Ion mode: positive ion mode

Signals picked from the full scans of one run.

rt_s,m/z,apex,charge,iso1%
390,297.857,1.1e1,-,-
390,130.008,7.8e0,-,-
390,108.907,5.1e0,-,-
391,110.977,2.5e1,-,-
391,100.301,8.0e0,-,-
391,102.131,5.7e0,-,-
392,126.969,2.2e1,-,-
392,159.967,9.1e0,-,-
392,114.020,7.1e0,-,-
393,108.518,1.4e1,-,-
393,135.973,1.4e1,-,-
393,113.943,1.3e1,-,-
393,184.926,1.0e1,-,-
393,109.518,6.1e0,-,-
394,187.929,1.2e1,-,-
394,152.979,6.4e0,-,-
395,403.748,1.1e1,-,-
395,174.957,6.1e0,-,-
396,102.952,1.4e1,-,-
396,100.170,5.5e0,-,-
396,290.828,5.1e0,-,-
397,126.966,1.9e1,-,-
397,269.868,8.6e0,-,-
397,166.963,7.1e0,-,-
398,133.937,1.0e1,-,-
398,111.920,4.1e0,-,-
399,295.889,1.5e1,-,-
399,298.089,7.1e0,-,-
399,119.014,6.1e0,-,-
400,158.003,2.8e1,-,-
400,118.967,1.1e1,-,-
400,105.963,7.6e0,-,-
401,144.964,1.0e1,-,-
402,185.990,1.6e1,-,-
402,100.140,7.1e0,-,-
403,149.937,1.5e1,-,-
404,119.959,2.0e1,-,-
404,195.996,9.1e0,-,-
404,440.758,7.2e0,-,-
404,163.103,6.1e0,-,-
404,101.715,3.2e0,-,-
405,223.987,1.5e1,-,-
405,135.969,1.4e1,-,-
405,293.892,1.2e1,-,-
405,106.989,5.1e0,-,-
406,155.975,1.7e1,-,-
406,103.970,1.5e1,-,-
406,181.927,1.4e1,-,-
406,130.967,1.1e1,-,-
406,106.910,8.1e0,-,-
406,153.128,8.1e0,-,-
406,202.430,7.1e0,-,-
406,133.937,5.3e0,-,-
406,108.024,5.1e0,-,-
407,111.976,2.0e1,-,-
407,102.129,8.1e0,-,-
407,114.016,7.1e0,-,-
408,156.986,2.6e1,-,-
408,313.905,1.6e1,-,-
408,250.865,1.2e1,-,-
408,211.432,1.0e1,-,-
408,127.971,8.1e0,-,-
408,411.760,8.1e0,-,-
408,130.008,7.1e0,-,-
408,179.074,7.1e0,-,-
408,152.471,4.1e0,-,-
409,261.860,1.6e1,-,-
409,102.963,1.0e1,-,-
410,300.872,2.4e1,-,-
410,403.745,1.2e1,-,-
410,405.744,9.7e0,-,-
410,284.923,7.1e0,-,-
410,549.659,4.1e0,-,-
411,108.913,5.1e0,-,-
411,149.042,4.1e0,-,-
412,445.784,1.1e1,-,-
412,135.929,6.1e0,-,-
413,261.856,1.4e1,-,-
413,109.518,6.1e0,-,-
414,112.960,1.4e1,-,-
414,185.928,1.4e1,-,-
414,313.900,1.3e1,-,-
414,236.943,1.3e1,-,-
414,183.965,1.0e1,-,-
414,128.036,6.6e0,-,-
414,109.513,4.1e0,-,-
415,128.951,2.6e1,-,-
415,185.988,1.3e1,-,-
415,130.971,1.1e1,-,-
416,113.943,1.7e1,-,-
416,459.819,9.1e0,-,-
416,220.427,4.1e0,-,-
417,128.032,9.1e0,-,-
417,171.147,6.1e0,-,-
418,401.751,1.2e1,-,-
418,161.973,1.2e1,-,-
418,252.859,1.1e1,-,-
418,254.861,9.1e0,-,-
418,133.934,7.1e0,-,-
418,149.994,7.1e0,-,-
